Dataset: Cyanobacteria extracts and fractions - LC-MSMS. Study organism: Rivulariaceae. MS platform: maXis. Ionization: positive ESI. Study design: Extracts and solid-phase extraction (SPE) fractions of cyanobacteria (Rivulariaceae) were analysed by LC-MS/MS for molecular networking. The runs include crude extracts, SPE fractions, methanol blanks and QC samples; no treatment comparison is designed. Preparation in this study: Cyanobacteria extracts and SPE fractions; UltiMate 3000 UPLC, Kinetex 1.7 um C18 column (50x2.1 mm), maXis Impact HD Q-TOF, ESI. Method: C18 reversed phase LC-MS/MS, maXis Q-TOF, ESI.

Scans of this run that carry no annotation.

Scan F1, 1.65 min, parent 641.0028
| m/z | rel. int. |
|---|---|
| 158.943 | 14 |
| 297.978 | 11 |
| 325.200 | 11 |
| 327.988 | 13 |
| 501.088 | 11 |
| 602.023 | 100 |
| 603.017 | 23 |
| 604.023 | 12 |
| 622.025 | 18 |

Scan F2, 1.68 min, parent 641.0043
| m/z | rel. int. |
|---|---|
| 288.912 | 18 |
| 310.980 | 19 |
| 325.204 | 29 |
| 327.220 | 27 |
| 328.226 | 18 |
| 480.911 | 16 |
| 490.871 | 16 |
| 517.998 | 23 |
| 582.019 | 28 |
| 602.018 | 100 |
| 622.052 | 21 |
| 638.154 | 20 |

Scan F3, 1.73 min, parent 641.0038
| m/z | rel. int. |
|---|---|
| 288.906 | 28 |
| 325.207 | 26 |
| 327.221 | 16 |
| 424.725 | 14 |
| 458.902 | 14 |
| 480.836 | 14 |
| 602.026 | 100 |
| 603.022 | 21 |
| 604.017 | 14 |
| 622.054 | 14 |
| 640.997 | 19 |

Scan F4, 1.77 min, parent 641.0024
| m/z | rel. int. |
|---|---|
| 325.206 | 15 |
| 327.217 | 12 |
| 446.922 | 8 |
| 540.016 | 10 |
| 602.020 | 100 |
| 603.028 | 19 |
| 617.984 | 9 |
| 622.032 | 29 |
| 640.996 | 17 |

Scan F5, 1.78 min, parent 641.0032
| m/z | rel. int. |
|---|---|
| 158.942 | 10 |
| 230.900 | 10 |
| 323.188 | 18 |
| 325.205 | 10 |
| 400.870 | 10 |
| 438.896 | 10 |
| 520.001 | 11 |
| 540.004 | 20 |
| 562.010 | 10 |
| 582.023 | 21 |
| 602.025 | 100 |
| 603.031 | 21 |
| 604.023 | 9 |
| 622.017 | 14 |

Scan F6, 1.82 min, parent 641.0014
| m/z | rel. int. |
|---|---|
| 181.941 | 11 |
| 325.204 | 19 |
| 339.189 | 11 |
| 491.758 | 11 |
| 534.192 | 10 |
| 540.002 | 16 |
| 546.980 | 12 |
| 602.023 | 100 |
| 603.025 | 23 |
| 622.026 | 24 |
| 640.993 | 11 |

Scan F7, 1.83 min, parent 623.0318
| m/z | rel. int. |
|---|---|
| 289.931 | 6 |
| 331.944 | 9 |
| 351.952 | 6 |
| 393.963 | 17 |
| 413.971 | 11 |
| 415.966 | 10 |
| 455.982 | 16 |
| 457.979 | 5 |
| 475.990 | 17 |
| 477.986 | 30 |
| 540.004 | 80 |
| 541.008 | 9 |
| 558.015 | 24 |
| 623.032 | 100 |

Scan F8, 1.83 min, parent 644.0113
| m/z | rel. int. |
|---|---|
| 90.948 | 4 |
| 280.870 | 4 |
| 325.210 | 5 |
| 341.194 | 4 |
| 425.488 | 4 |
| 582.022 | 4 |
| 602.018 | 32 |
| 603.022 | 5 |
| 622.055 | 4 |
| 639.962 | 3 |
| 644.009 | 100 |

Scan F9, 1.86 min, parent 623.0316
| m/z | rel. int. |
|---|---|
| 289.931 | 5 |
| 331.943 | 10 |
| 351.951 | 7 |
| 393.964 | 18 |
| 413.971 | 12 |
| 415.966 | 11 |
| 455.982 | 17 |
| 457.978 | 6 |
| 475.990 | 16 |
| 477.985 | 32 |
| 540.004 | 85 |
| 541.005 | 11 |
| 558.015 | 26 |
| 623.031 | 100 |

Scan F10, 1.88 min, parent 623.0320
| m/z | rel. int. |
|---|---|
| 289.931 | 5 |
| 331.944 | 8 |
| 351.952 | 7 |
| 393.964 | 17 |
| 413.970 | 11 |
| 415.967 | 12 |
| 455.982 | 16 |
| 457.978 | 4 |
| 475.990 | 15 |
| 477.985 | 30 |
| 540.004 | 77 |
| 541.007 | 9 |
| 558.015 | 27 |
| 623.032 | 100 |

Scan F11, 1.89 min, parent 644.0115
| m/z | rel. int. |
|---|---|
| 328.921 | 6 |
| 341.195 | 5 |
| 373.950 | 9 |
| 393.957 | 5 |
| 455.976 | 6 |
| 456.981 | 7 |
| 542.013 | 6 |
| 562.000 | 7 |
| 582.025 | 5 |
| 602.021 | 25 |
| 603.026 | 9 |
| 622.025 | 11 |
| 637.962 | 6 |
| 644.010 | 100 |

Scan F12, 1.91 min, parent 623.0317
| m/z | rel. int. |
|---|---|
| 289.931 | 7 |
| 331.944 | 9 |
| 351.951 | 7 |
| 393.963 | 20 |
| 413.971 | 11 |
| 415.966 | 12 |
| 455.982 | 17 |
| 457.977 | 5 |
| 475.990 | 18 |
| 477.986 | 33 |
| 540.004 | 88 |
| 541.007 | 10 |
| 558.015 | 29 |
| 623.032 | 100 |

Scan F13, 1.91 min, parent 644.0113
| m/z | rel. int. |
|---|---|
| 325.201 | 7 |
| 341.195 | 6 |
| 517.996 | 6 |
| 540.003 | 9 |
| 577.955 | 5 |
| 602.021 | 27 |
| 622.029 | 6 |
| 639.957 | 8 |
| 644.012 | 100 |

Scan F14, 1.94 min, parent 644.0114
| m/z | rel. int. |
|---|---|
| 158.942 | 4 |
| 202.945 | 4 |
| 517.978 | 4 |
| 562.010 | 5 |
| 602.025 | 36 |
| 622.023 | 5 |
| 644.011 | 100 |

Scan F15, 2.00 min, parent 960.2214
| m/z | rel. int. |
|---|---|
| 90.949 | 4 |
| 339.184 | 66 |
| 339.281 | 4 |
| 340.187 | 21 |
| 341.200 | 42 |
| 342.198 | 11 |
| 343.215 | 4 |
| 357.198 | 13 |
| 622.032 | 7 |
| 644.013 | 100 |
| 645.013 | 14 |

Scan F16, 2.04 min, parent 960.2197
| m/z | rel. int. |
|---|---|
| 158.942 | 4 |
| 337.168 | 4 |
| 339.185 | 66 |
| 340.185 | 11 |
| 341.156 | 4 |
| 341.196 | 32 |
| 342.199 | 9 |
| 343.221 | 6 |
| 357.199 | 15 |
| 358.203 | 4 |
| 566.818 | 4 |
| 622.032 | 7 |
| 644.012 | 100 |
| 645.018 | 18 |

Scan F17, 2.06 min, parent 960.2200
| m/z | rel. int. |
|---|---|
| 339.185 | 62 |
| 340.186 | 13 |
| 341.161 | 3 |
| 341.200 | 45 |
| 342.204 | 10 |
| 343.215 | 5 |
| 357.195 | 11 |
| 358.198 | 6 |
| 622.028 | 7 |
| 623.041 | 4 |
| 644.010 | 100 |
| 645.011 | 9 |
| 646.021 | 3 |

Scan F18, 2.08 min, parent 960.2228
| m/z | rel. int. |
|---|---|
| 339.182 | 59 |
| 339.277 | 5 |
| 340.187 | 13 |
| 341.200 | 18 |
| 342.173 | 2 |
| 342.203 | 8 |
| 343.211 | 5 |
| 357.197 | 11 |
| 358.198 | 5 |
| 643.950 | 3 |
| 644.010 | 100 |
| 645.022 | 15 |

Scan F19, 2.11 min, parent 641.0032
| m/z | rel. int. |
|---|---|
| 326.212 | 21 |
| 339.172 | 14 |
| 455.971 | 13 |
| 506.833 | 13 |
| 519.008 | 14 |
| 602.022 | 100 |
| 603.028 | 13 |
| 622.022 | 20 |
| 623.024 | 15 |
| 641.001 | 33 |

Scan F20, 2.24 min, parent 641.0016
| m/z | rel. int. |
|---|---|
| 327.209 | 20 |
| 474.795 | 22 |
| 602.018 | 100 |
| 603.013 | 18 |
| 622.023 | 25 |

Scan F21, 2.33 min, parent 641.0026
| m/z | rel. int. |
|---|---|
| 327.222 | 15 |
| 448.077 | 15 |
| 602.018 | 100 |
| 603.045 | 21 |
| 604.028 | 27 |
| 641.003 | 30 |

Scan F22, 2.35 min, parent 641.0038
| m/z | rel. int. |
|---|---|
| 357.192 | 10 |
| 459.133 | 11 |
| 478.950 | 13 |
| 517.998 | 15 |
| 533.809 | 10 |
| 582.024 | 16 |
| 602.023 | 100 |
| 603.027 | 34 |
| 622.033 | 20 |

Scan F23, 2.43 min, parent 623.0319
| m/z | rel. int. |
|---|---|
| 289.931 | 8 |
| 331.944 | 9 |
| 351.951 | 7 |
| 393.964 | 18 |
| 413.971 | 13 |
| 415.967 | 13 |
| 455.983 | 17 |
| 457.979 | 6 |
| 475.990 | 19 |
| 477.985 | 32 |
| 540.004 | 90 |
| 541.007 | 10 |
| 558.015 | 27 |
| 623.031 | 100 |

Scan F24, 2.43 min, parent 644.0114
| m/z | rel. int. |
|---|---|
| 470.041 | 6 |
| 487.903 | 6 |
| 517.991 | 7 |
| 541.996 | 6 |
| 582.025 | 9 |
| 602.017 | 27 |
| 603.025 | 7 |
| 622.036 | 13 |
| 644.010 | 100 |

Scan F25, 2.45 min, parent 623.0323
| m/z | rel. int. |
|---|---|
| 289.931 | 5 |
| 331.944 | 9 |
| 351.952 | 7 |
| 393.964 | 17 |
| 413.971 | 10 |
| 415.967 | 11 |
| 455.982 | 15 |
| 457.979 | 5 |
| 475.990 | 18 |
| 477.986 | 30 |
| 540.004 | 83 |
| 541.006 | 9 |
| 558.015 | 25 |
| 623.031 | 100 |

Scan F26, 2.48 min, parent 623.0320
| m/z | rel. int. |
|---|---|
| 289.931 | 6 |
| 331.944 | 10 |
| 351.952 | 6 |
| 393.963 | 20 |
| 413.970 | 11 |
| 415.966 | 10 |
| 455.983 | 17 |
| 457.978 | 5 |
| 475.990 | 19 |
| 477.985 | 33 |
| 540.003 | 84 |
| 541.004 | 10 |
| 558.015 | 28 |
| 623.032 | 100 |

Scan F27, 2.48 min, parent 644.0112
| m/z | rel. int. |
|---|---|
| 346.949 | 4 |
| 450.530 | 3 |
| 538.008 | 3 |
| 540.020 | 3 |
| 582.020 | 6 |
| 602.021 | 13 |
| 603.023 | 4 |
| 622.025 | 3 |
| 639.970 | 5 |
| 644.011 | 100 |

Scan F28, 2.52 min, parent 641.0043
| m/z | rel. int. |
|---|---|
| 323.146 | 12 |
| 341.199 | 19 |
| 366.867 | 12 |
| 523.138 | 12 |
| 602.020 | 100 |
| 603.035 | 15 |
| 622.043 | 16 |
| 639.137 | 12 |

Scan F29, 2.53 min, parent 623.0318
| m/z | rel. int. |
|---|---|
| 289.931 | 5 |
| 331.944 | 11 |
| 351.952 | 6 |
| 393.963 | 19 |
| 413.971 | 12 |
| 415.965 | 13 |
| 455.982 | 17 |
| 457.980 | 5 |
| 475.990 | 19 |
| 477.985 | 33 |
| 540.004 | 90 |
| 541.005 | 9 |
| 558.015 | 30 |
| 623.032 | 100 |

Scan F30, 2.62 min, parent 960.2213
| m/z | rel. int. |
|---|---|
| 158.945 | 4 |
| 337.168 | 5 |
| 339.183 | 73 |
| 340.191 | 10 |
| 341.007 | 4 |
| 341.198 | 55 |
| 343.206 | 5 |
| 357.200 | 10 |
| 644.014 | 100 |
| 645.010 | 11 |

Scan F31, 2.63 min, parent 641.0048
| m/z | rel. int. |
|---|---|
| 325.202 | 18 |
| 447.970 | 16 |
| 452.481 | 15 |
| 491.150 | 20 |
| 582.013 | 21 |
| 602.022 | 100 |
| 603.032 | 27 |

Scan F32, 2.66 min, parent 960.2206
| m/z | rel. int. |
|---|---|
| 158.941 | 4 |
| 337.162 | 3 |
| 339.183 | 53 |
| 340.187 | 14 |
| 341.198 | 37 |
| 357.194 | 10 |
| 358.197 | 3 |
| 622.028 | 3 |
| 644.014 | 100 |
| 645.019 | 17 |
| 646.018 | 4 |

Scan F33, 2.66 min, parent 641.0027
| m/z | rel. int. |
|---|---|
| 288.913 | 18 |
| 323.191 | 18 |
| 327.223 | 25 |
| 374.861 | 24 |
| 475.824 | 18 |
| 489.760 | 27 |
| 602.019 | 100 |
| 603.025 | 23 |
| 641.002 | 23 |

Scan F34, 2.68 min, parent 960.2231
| m/z | rel. int. |
|---|---|
| 158.944 | 3 |
| 226.934 | 4 |
| 339.184 | 60 |
| 340.185 | 12 |
| 341.200 | 30 |
| 342.203 | 10 |
| 357.197 | 11 |
| 358.199 | 4 |
| 612.809 | 3 |
| 644.014 | 100 |
| 645.015 | 12 |
| 646.030 | 4 |

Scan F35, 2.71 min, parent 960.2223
| m/z | rel. int. |
|---|---|
| 339.184 | 79 |
| 340.190 | 15 |
| 341.199 | 30 |
| 342.202 | 7 |
| 343.217 | 6 |
| 357.193 | 16 |
| 622.020 | 5 |
| 644.013 | 100 |
| 645.017 | 11 |

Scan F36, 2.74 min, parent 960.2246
| m/z | rel. int. |
|---|---|
| 339.183 | 60 |
| 340.187 | 14 |
| 341.194 | 17 |
| 342.205 | 6 |
| 343.210 | 3 |
| 357.194 | 9 |
| 592.751 | 4 |
| 622.023 | 6 |
| 643.915 | 3 |
| 644.007 | 100 |
| 645.013 | 17 |
| 646.018 | 6 |

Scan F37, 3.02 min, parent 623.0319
| m/z | rel. int. |
|---|---|
| 289.930 | 5 |
| 331.944 | 9 |
| 351.951 | 6 |
| 393.963 | 18 |
| 413.970 | 11 |
| 415.965 | 12 |
| 455.983 | 16 |
| 457.978 | 5 |
| 475.989 | 18 |
| 477.985 | 32 |
| 540.004 | 84 |
| 541.005 | 9 |
| 558.015 | 28 |
| 623.031 | 100 |

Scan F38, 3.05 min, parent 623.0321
| m/z | rel. int. |
|---|---|
| 289.931 | 7 |
| 331.944 | 11 |
| 351.951 | 5 |
| 373.956 | 4 |
| 393.964 | 20 |
| 413.970 | 11 |
| 415.966 | 10 |
| 455.982 | 17 |
| 475.989 | 18 |
| 477.986 | 31 |
| 540.004 | 82 |
| 541.006 | 9 |
| 558.016 | 28 |
| 623.032 | 100 |

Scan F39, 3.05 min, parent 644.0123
| m/z | rel. int. |
|---|---|
| 250.924 | 10 |
| 254.997 | 6 |
| 325.162 | 5 |
| 327.218 | 7 |
| 372.896 | 6 |
| 427.764 | 7 |
| 443.398 | 7 |
| 602.020 | 23 |
| 603.023 | 9 |
| 644.011 | 100 |

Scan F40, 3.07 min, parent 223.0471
| m/z | rel. int. |
|---|---|
| 73.015 | 5 |
| 84.929 | 7 |
| 132.991 | 5 |
| 151.002 | 7 |
| 169.014 | 14 |
| 190.982 | 62 |
| 191.980 | 14 |
| 192.986 | 9 |
| 196.957 | 6 |
| 207.015 | 66 |
| 208.016 | 7 |
| 208.994 | 100 |
| 209.995 | 14 |
| 210.993 | 11 |

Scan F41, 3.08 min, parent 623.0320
| m/z | rel. int. |
|---|---|
| 289.929 | 5 |
| 331.944 | 8 |
| 351.951 | 7 |
| 393.963 | 17 |
| 413.971 | 11 |
| 415.966 | 11 |
| 455.983 | 15 |
| 457.980 | 5 |
| 475.989 | 16 |
| 477.985 | 30 |
| 540.004 | 79 |
| 541.005 | 10 |
| 558.015 | 25 |
| 623.032 | 100 |

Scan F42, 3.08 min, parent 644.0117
| m/z | rel. int. |
|---|---|
| 136.951 | 5 |
| 325.206 | 6 |
| 456.994 | 6 |
| 602.025 | 36 |
| 644.011 | 100 |

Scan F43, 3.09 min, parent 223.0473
| m/z | rel. int. |
|---|---|
| 84.928 | 30 |
| 158.952 | 11 |
| 190.982 | 89 |
| 191.980 | 14 |
| 192.972 | 11 |
| 194.977 | 10 |
| 207.016 | 100 |
| 208.994 | 77 |
| 209.993 | 11 |

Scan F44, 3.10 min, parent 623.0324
| m/z | rel. int. |
|---|---|
| 289.931 | 5 |
| 331.944 | 10 |
| 351.951 | 8 |
| 393.963 | 19 |
| 413.971 | 13 |
| 415.965 | 13 |
| 455.982 | 18 |
| 457.979 | 7 |
| 475.991 | 20 |
| 477.985 | 33 |
| 540.003 | 87 |
| 541.006 | 10 |
| 558.015 | 27 |
| 623.031 | 100 |

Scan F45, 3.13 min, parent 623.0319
| m/z | rel. int. |
|---|---|
| 289.931 | 5 |
| 331.944 | 10 |
| 351.952 | 6 |
| 393.963 | 19 |
| 413.970 | 12 |
| 415.966 | 13 |
| 455.983 | 15 |
| 457.980 | 6 |
| 475.989 | 17 |
| 477.986 | 32 |
| 540.004 | 82 |
| 541.007 | 10 |
| 558.015 | 28 |
| 623.032 | 100 |

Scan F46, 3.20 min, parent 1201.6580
| m/z | rel. int. |
|---|---|
| 140.083 | 11 |
| 150.070 | 15 |
| 168.081 | 11 |
| 243.097 | 12 |
| 334.167 | 14 |
| 352.177 | 7 |
| 420.185 | 45 |
| 421.189 | 13 |
| 436.240 | 8 |
| 1183.649 | 100 |
| 1184.654 | 78 |
| 1185.664 | 28 |
| 1186.671 | 9 |
| 1201.653 | 19 |

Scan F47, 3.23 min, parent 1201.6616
| m/z | rel. int. |
|---|---|
| 150.070 | 7 |
| 158.943 | 8 |
| 168.081 | 29 |
| 243.099 | 8 |
| 334.165 | 19 |
| 420.188 | 44 |
| 421.187 | 16 |
| 436.236 | 15 |
| 748.413 | 7 |
| 764.454 | 10 |
| 1183.647 | 100 |
| 1184.653 | 73 |
| 1185.652 | 36 |
| 1201.663 | 25 |

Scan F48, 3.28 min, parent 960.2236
| m/z | rel. int. |
|---|---|
| 158.941 | 5 |
| 339.182 | 49 |
| 340.190 | 9 |
| 341.199 | 33 |
| 342.205 | 8 |
| 343.216 | 4 |
| 357.193 | 9 |
| 439.128 | 5 |
| 622.872 | 4 |
| 644.011 | 100 |
| 645.016 | 15 |

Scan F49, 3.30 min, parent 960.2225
| m/z | rel. int. |
|---|---|
| 339.185 | 46 |
| 340.188 | 8 |
| 341.201 | 52 |
| 343.215 | 9 |
| 357.194 | 11 |
| 622.028 | 6 |
| 644.010 | 100 |
| 645.014 | 16 |
| 675.729 | 4 |

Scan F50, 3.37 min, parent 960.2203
| m/z | rel. int. |
|---|---|
| 90.946 | 7 |
| 299.988 | 5 |
| 339.183 | 83 |
| 340.187 | 8 |
| 341.196 | 36 |
| 342.202 | 10 |
| 343.215 | 10 |
| 644.012 | 100 |
| 645.016 | 20 |

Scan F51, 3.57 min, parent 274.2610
| m/z | rel. int. |
|---|---|
| 84.929 | 6 |
| 88.046 | 5 |
| 98.958 | 4 |
| 99.958 | 4 |
| 102.062 | 2 |
| 106.058 | 6 |
| 117.975 | 3 |
| 152.925 | 3 |
| 206.963 | 2 |
| 212.218 | 2 |
| 230.230 | 5 |
| 256.251 | 14 |
| 257.251 | 5 |
| 274.262 | 100 |

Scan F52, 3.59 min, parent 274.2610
| m/z | rel. int. |
|---|---|
| 84.929 | 2 |
| 88.046 | 7 |
| 99.957 | 3 |
| 102.064 | 5 |
| 106.059 | 5 |
| 112.065 | 1 |
| 136.955 | 2 |
| 170.937 | 2 |
| 188.946 | 2 |
| 230.233 | 4 |
| 230.940 | 3 |
| 256.249 | 20 |
| 257.250 | 2 |
| 274.260 | 100 |

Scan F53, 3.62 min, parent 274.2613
| m/z | rel. int. |
|---|---|
| 70.033 | 5 |
| 84.932 | 5 |
| 88.046 | 13 |
| 99.960 | 3 |
| 102.029 | 2 |
| 102.064 | 8 |
| 106.060 | 12 |
| 109.073 | 2 |
| 136.948 | 2 |
| 176.917 | 2 |
| 224.931 | 2 |
| 256.250 | 18 |
| 257.253 | 2 |
| 274.261 | 100 |

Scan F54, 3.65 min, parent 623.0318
| m/z | rel. int. |
|---|---|
| 289.931 | 7 |
| 331.943 | 9 |
| 351.951 | 8 |
| 393.963 | 18 |
| 413.970 | 11 |
| 415.965 | 11 |
| 455.982 | 17 |
| 457.979 | 5 |
| 475.991 | 18 |
| 477.985 | 32 |
| 540.004 | 89 |
| 541.006 | 11 |
| 558.015 | 25 |
| 623.031 | 100 |

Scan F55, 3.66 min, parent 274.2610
| m/z | rel. int. |
|---|---|
| 84.930 | 6 |
| 88.045 | 9 |
| 98.958 | 3 |
| 99.959 | 4 |
| 102.063 | 6 |
| 106.059 | 6 |
| 158.905 | 4 |
| 160.905 | 3 |
| 170.937 | 4 |
| 198.916 | 3 |
| 230.233 | 4 |
| 256.248 | 27 |
| 257.251 | 7 |
| 274.261 | 100 |

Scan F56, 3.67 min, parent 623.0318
| m/z | rel. int. |
|---|---|
| 289.931 | 6 |
| 331.944 | 10 |
| 351.951 | 7 |
| 393.964 | 18 |
| 413.970 | 11 |
| 415.966 | 12 |
| 455.983 | 17 |
| 457.978 | 6 |
| 475.990 | 19 |
| 477.985 | 36 |
| 540.004 | 85 |
| 541.006 | 11 |
| 558.014 | 30 |
| 623.032 | 100 |

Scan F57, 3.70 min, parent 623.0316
| m/z | rel. int. |
|---|---|
| 289.931 | 5 |
| 331.944 | 9 |
| 351.951 | 7 |
| 393.963 | 18 |
| 413.970 | 11 |
| 415.967 | 12 |
| 455.983 | 15 |
| 457.978 | 5 |
| 475.990 | 19 |
| 477.985 | 32 |
| 540.004 | 83 |
| 541.006 | 10 |
| 558.016 | 26 |
| 623.032 | 100 |

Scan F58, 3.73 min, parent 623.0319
| m/z | rel. int. |
|---|---|
| 289.930 | 6 |
| 331.943 | 9 |
| 351.951 | 7 |
| 353.946 | 5 |
| 393.964 | 18 |
| 413.970 | 13 |
| 415.965 | 11 |
| 455.982 | 16 |
| 475.989 | 20 |
| 477.985 | 32 |
| 540.004 | 83 |
| 541.007 | 10 |
| 558.016 | 29 |
| 623.032 | 100 |

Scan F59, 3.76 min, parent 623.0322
| m/z | rel. int. |
|---|---|
| 289.932 | 5 |
| 331.944 | 10 |
| 351.952 | 7 |
| 393.963 | 18 |
| 413.971 | 12 |
| 415.966 | 9 |
| 455.983 | 15 |
| 457.978 | 5 |
| 475.989 | 16 |
| 477.986 | 31 |
| 540.004 | 82 |
| 541.007 | 9 |
| 558.016 | 28 |
| 623.031 | 100 |

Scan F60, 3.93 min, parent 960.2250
| m/z | rel. int. |
|---|---|
| 158.946 | 6 |
| 337.163 | 5 |
| 339.183 | 58 |
| 340.188 | 12 |
| 341.196 | 19 |
| 343.222 | 8 |
| 357.195 | 11 |
| 542.820 | 6 |
| 622.025 | 5 |
| 644.012 | 100 |
| 645.007 | 20 |
| 888.972 | 6 |

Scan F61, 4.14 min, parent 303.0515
| m/z | rel. int. |
|---|---|
| 59.956 | 7 |
| 87.992 | 100 |
| 105.043 | 12 |
| 116.027 | 71 |
| 119.060 | 8 |
| 130.979 | 13 |
| 133.074 | 6 |
| 144.073 | 6 |
| 148.005 | 7 |
| 157.077 | 8 |
| 173.109 | 9 |
| 202.942 | 6 |
| 244.978 | 6 |
| 303.055 | 9 |

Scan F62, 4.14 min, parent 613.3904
| m/z | rel. int. |
|---|---|
| 121.076 | 20 |
| 149.074 | 9 |
| 151.053 | 8 |
| 165.070 | 14 |
| 167.086 | 100 |
| 168.088 | 11 |
| 203.126 | 9 |
| 207.120 | 7 |
| 221.138 | 11 |
| 261.135 | 12 |
| 285.169 | 8 |
| 313.169 | 12 |
| 521.327 | 15 |
| 613.389 | 73 |

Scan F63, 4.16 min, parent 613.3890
| m/z | rel. int. |
|---|---|
| 121.075 | 30 |
| 149.074 | 9 |
| 151.053 | 7 |
| 165.070 | 11 |
| 167.086 | 100 |
| 168.090 | 10 |
| 203.123 | 9 |
| 221.138 | 19 |
| 261.135 | 12 |
| 286.179 | 10 |
| 287.152 | 8 |
| 313.168 | 16 |
| 521.323 | 10 |
| 613.388 | 67 |

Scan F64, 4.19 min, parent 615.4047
| m/z | rel. int. |
|---|---|
| 121.075 | 18 |
| 149.073 | 16 |
| 151.055 | 12 |
| 165.069 | 14 |
| 167.086 | 100 |
| 168.088 | 13 |
| 203.125 | 12 |
| 221.138 | 17 |
| 289.167 | 22 |
| 303.051 | 25 |
| 377.240 | 10 |
| 523.339 | 13 |
| 613.393 | 19 |
| 615.402 | 60 |

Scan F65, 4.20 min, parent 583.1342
| m/z | rel. int. |
|---|---|
| 87.993 | 4 |
| 116.027 | 34 |
| 117.031 | 2 |
| 186.990 | 4 |
| 216.032 | 2 |
| 303.051 | 100 |
| 304.054 | 13 |
| 305.048 | 13 |

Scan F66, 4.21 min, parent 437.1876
| m/z | rel. int. |
|---|---|
| 116.027 | 11 |
| 248.905 | 5 |
| 250.930 | 6 |
| 280.931 | 6 |
| 303.050 | 12 |
| 303.119 | 5 |
| 311.064 | 5 |
| 435.282 | 5 |
| 437.187 | 100 |

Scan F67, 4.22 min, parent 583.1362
| m/z | rel. int. |
|---|---|
| 87.992 | 6 |
| 116.027 | 36 |
| 117.030 | 3 |
| 186.990 | 3 |
| 216.031 | 2 |
| 303.051 | 100 |
| 304.053 | 11 |
| 305.047 | 10 |

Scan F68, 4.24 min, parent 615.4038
| m/z | rel. int. |
|---|---|
| 121.076 | 17 |
| 151.054 | 12 |
| 157.079 | 11 |
| 165.070 | 18 |
| 167.086 | 100 |
| 168.090 | 10 |
| 197.113 | 13 |
| 203.125 | 14 |
| 221.137 | 14 |
| 285.173 | 10 |
| 286.179 | 12 |
| 289.168 | 28 |
| 523.337 | 15 |
| 615.403 | 74 |

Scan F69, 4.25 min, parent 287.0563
| m/z | rel. int. |
|---|---|
| 87.992 | 90 |
| 116.027 | 100 |
| 117.030 | 5 |
| 118.023 | 5 |
| 130.975 | 9 |
| 145.079 | 11 |
| 148.989 | 6 |
| 150.984 | 10 |
| 152.869 | 5 |
| 159.095 | 6 |
| 218.174 | 7 |
| 221.957 | 7 |
| 270.953 | 5 |
| 285.211 | 4 |

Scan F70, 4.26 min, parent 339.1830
| m/z | rel. int. |
|---|---|
| 105.043 | 18 |
| 111.019 | 11 |
| 119.060 | 33 |
| 133.076 | 12 |
| 143.063 | 15 |
| 147.057 | 30 |
| 153.026 | 8 |
| 161.074 | 100 |
| 179.041 | 9 |
| 181.055 | 8 |
| 189.072 | 30 |
| 197.054 | 13 |
| 225.052 | 49 |
| 227.048 | 11 |

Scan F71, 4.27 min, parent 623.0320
| m/z | rel. int. |
|---|---|
| 289.931 | 6 |
| 331.943 | 9 |
| 351.950 | 7 |
| 393.964 | 17 |
| 413.970 | 12 |
| 415.966 | 12 |
| 455.983 | 14 |
| 457.979 | 4 |
| 475.989 | 18 |
| 477.985 | 32 |
| 540.004 | 87 |
| 541.006 | 8 |
| 558.014 | 27 |
| 623.032 | 100 |

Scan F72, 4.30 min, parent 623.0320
| m/z | rel. int. |
|---|---|
| 289.930 | 5 |
| 331.944 | 9 |
| 351.952 | 7 |
| 393.963 | 18 |
| 413.970 | 11 |
| 415.966 | 11 |
| 455.982 | 14 |
| 457.980 | 6 |
| 475.989 | 20 |
| 477.984 | 33 |
| 540.004 | 85 |
| 541.007 | 9 |
| 558.017 | 26 |
| 623.032 | 100 |

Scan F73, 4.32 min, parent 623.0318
| m/z | rel. int. |
|---|---|
| 289.932 | 6 |
| 331.943 | 9 |
| 351.951 | 7 |
| 393.964 | 18 |
| 413.970 | 12 |
| 415.967 | 12 |
| 455.983 | 17 |
| 457.978 | 6 |
| 475.989 | 19 |
| 477.986 | 28 |
| 540.004 | 79 |
| 541.007 | 10 |
| 558.014 | 26 |
| 623.031 | 100 |

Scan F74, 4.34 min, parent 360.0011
| m/z | rel. int. |
|---|---|
| 84.016 | 43 |
| 105.042 | 57 |
| 147.093 | 48 |
| 161.071 | 57 |
| 197.115 | 47 |
| 206.915 | 58 |
| 224.926 | 73 |
| 243.078 | 64 |
| 268.935 | 44 |
| 289.136 | 75 |
| 302.201 | 45 |
| 357.280 | 54 |
| 358.197 | 100 |
| 358.289 | 83 |

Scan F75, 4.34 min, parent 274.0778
| m/z | rel. int. |
|---|---|
| 96.052 | 68 |
| 97.057 | 5 |
| 110.070 | 10 |
| 124.089 | 3 |
| 138.104 | 14 |
| 139.112 | 100 |
| 140.120 | 97 |
| 141.123 | 8 |
| 172.095 | 26 |
| 173.099 | 3 |

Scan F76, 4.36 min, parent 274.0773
| m/z | rel. int. |
|---|---|
| 84.050 | 2 |
| 96.053 | 81 |
| 97.057 | 6 |
| 98.067 | 2 |
| 110.069 | 8 |
| 124.086 | 7 |
| 138.104 | 12 |
| 139.112 | 96 |
| 140.120 | 100 |
| 141.123 | 9 |
| 172.095 | 24 |
| 173.098 | 3 |

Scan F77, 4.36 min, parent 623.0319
| m/z | rel. int. |
|---|---|
| 289.931 | 5 |
| 331.944 | 7 |
| 351.952 | 6 |
| 393.963 | 14 |
| 413.970 | 10 |
| 415.967 | 10 |
| 455.982 | 14 |
| 457.979 | 5 |
| 475.990 | 14 |
| 477.985 | 30 |
| 540.003 | 79 |
| 541.007 | 10 |
| 558.016 | 23 |
| 623.031 | 100 |

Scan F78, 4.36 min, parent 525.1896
| m/z | rel. int. |
|---|---|
| 96.052 | 7 |
| 138.104 | 4 |
| 139.112 | 100 |
| 140.118 | 24 |
| 141.124 | 2 |
| 160.088 | 3 |
| 161.094 | 3 |
| 172.096 | 6 |
| 195.088 | 2 |
| 243.056 | 2 |
| 274.077 | 60 |
| 275.080 | 9 |
| 276.073 | 5 |

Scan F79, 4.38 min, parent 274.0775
| m/z | rel. int. |
|---|---|
| 84.051 | 3 |
| 96.053 | 96 |
| 97.058 | 10 |
| 98.068 | 3 |
| 110.069 | 13 |
| 124.087 | 6 |
| 138.104 | 13 |
| 139.112 | 87 |
| 140.120 | 100 |
| 141.124 | 7 |
| 172.095 | 30 |
| 173.098 | 2 |

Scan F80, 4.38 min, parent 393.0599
| m/z | rel. int. |
|---|---|
| 105.042 | 20 |
| 109.038 | 25 |
| 121.040 | 39 |
| 123.055 | 75 |
| 135.056 | 42 |
| 137.072 | 74 |
| 141.068 | 38 |
| 165.069 | 52 |
| 183.081 | 27 |
| 253.105 | 75 |
| 313.130 | 26 |
| 333.035 | 26 |
| 335.035 | 23 |
| 393.060 | 100 |

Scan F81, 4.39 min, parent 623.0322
| m/z | rel. int. |
|---|---|
| 289.930 | 4 |
| 331.943 | 8 |
| 351.951 | 5 |
| 393.963 | 15 |
| 413.971 | 10 |
| 415.966 | 10 |
| 455.982 | 15 |
| 457.979 | 4 |
| 475.989 | 14 |
| 477.985 | 29 |
| 540.004 | 75 |
| 541.006 | 8 |
| 558.015 | 26 |
| 623.031 | 100 |

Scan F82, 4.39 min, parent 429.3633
| m/z | rel. int. |
|---|---|
| 71.018 | 5 |
| 112.048 | 8 |
| 116.045 | 42 |
| 158.059 | 22 |
| 159.060 | 4 |
| 162.896 | 3 |
| 191.088 | 4 |
| 326.297 | 4 |
| 352.274 | 19 |
| 353.278 | 4 |
| 370.288 | 38 |
| 371.290 | 7 |
| 427.207 | 4 |
| 429.363 | 100 |

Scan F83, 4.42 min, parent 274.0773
| m/z | rel. int. |
|---|---|
| 93.039 | 4 |
| 96.053 | 87 |
| 97.055 | 5 |
| 99.960 | 7 |
| 110.069 | 4 |
| 124.089 | 5 |
| 136.948 | 4 |
| 138.103 | 13 |
| 139.112 | 100 |
| 140.119 | 84 |
| 155.062 | 5 |
| 172.095 | 23 |
| 179.069 | 4 |
| 198.081 | 4 |

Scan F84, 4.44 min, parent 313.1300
| m/z | rel. int. |
|---|---|
| 91.027 | 3 |
| 95.056 | 5 |
| 105.006 | 17 |
| 105.040 | 3 |
| 123.056 | 5 |
| 129.047 | 3 |
| 149.037 | 39 |
| 211.188 | 3 |
| 268.250 | 100 |
| 269.253 | 15 |

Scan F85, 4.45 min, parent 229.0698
| m/z | rel. int. |
|---|---|
| 77.007 | 5 |
| 84.930 | 6 |
| 91.025 | 4 |
| 95.021 | 12 |
| 98.949 | 3 |
| 105.007 | 20 |
| 107.993 | 5 |
| 117.045 | 3 |
| 120.852 | 4 |
| 129.043 | 3 |
| 147.024 | 3 |
| 151.016 | 100 |
| 152.022 | 8 |
| 229.069 | 5 |

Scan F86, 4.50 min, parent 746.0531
| m/z | rel. int. |
|---|---|
| 107.021 | 6 |
| 119.059 | 6 |
| 149.074 | 38 |
| 150.077 | 5 |
| 161.075 | 12 |
| 179.087 | 5 |
| 201.108 | 10 |
| 245.102 | 5 |
| 249.133 | 5 |
| 297.173 | 6 |
| 315.186 | 51 |
| 316.186 | 8 |
| 744.055 | 38 |
| 746.054 | 100 |

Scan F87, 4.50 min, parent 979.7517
| m/z | rel. int. |
|---|---|
| 180.043 | 2 |
| 431.841 | 3 |
| 433.840 | 3 |
| 442.288 | 100 |
| 443.290 | 28 |
| 444.293 | 4 |
| 469.315 | 3 |
| 479.382 | 9 |
| 480.384 | 3 |
| 498.353 | 3 |
| 501.364 | 34 |
| 502.366 | 11 |
| 503.364 | 3 |
| 979.749 | 2 |

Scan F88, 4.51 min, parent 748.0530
| m/z | rel. int. |
|---|---|
| 119.060 | 8 |
| 147.057 | 5 |
| 149.074 | 43 |
| 150.078 | 6 |
| 161.075 | 16 |
| 179.087 | 7 |
| 201.110 | 9 |
| 227.090 | 6 |
| 315.184 | 42 |
| 316.189 | 11 |
| 431.846 | 6 |
| 745.053 | 12 |
| 746.052 | 100 |
| 748.053 | 100 |

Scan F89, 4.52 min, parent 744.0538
| m/z | rel. int. |
|---|---|
| 109.038 | 25 |
| 119.060 | 22 |
| 147.057 | 24 |
| 148.065 | 29 |
| 149.073 | 56 |
| 161.074 | 32 |
| 201.110 | 22 |
| 315.185 | 100 |
| 427.842 | 26 |
| 429.842 | 66 |
| 431.841 | 63 |
| 432.843 | 19 |
| 433.843 | 20 |
| 742.043 | 67 |

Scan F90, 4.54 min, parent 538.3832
| m/z | rel. int. |
|---|---|
| 100.084 | 11 |
| 114.101 | 100 |
| 115.105 | 9 |
| 196.151 | 14 |
| 224.148 | 28 |
| 225.151 | 4 |
| 265.177 | 3 |
| 379.251 | 2 |
| 383.282 | 11 |
| 384.285 | 3 |
| 538.382 | 12 |

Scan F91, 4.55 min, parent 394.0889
| m/z | rel. int. |
|---|---|
| 111.018 | 19 |
| 119.060 | 21 |
| 133.077 | 10 |
| 143.062 | 9 |
| 147.058 | 13 |
| 161.074 | 56 |
| 189.072 | 30 |
| 197.054 | 31 |
| 225.051 | 100 |
| 226.056 | 11 |
| 227.049 | 31 |
| 312.161 | 11 |
| 392.090 | 9 |
| 394.088 | 18 |
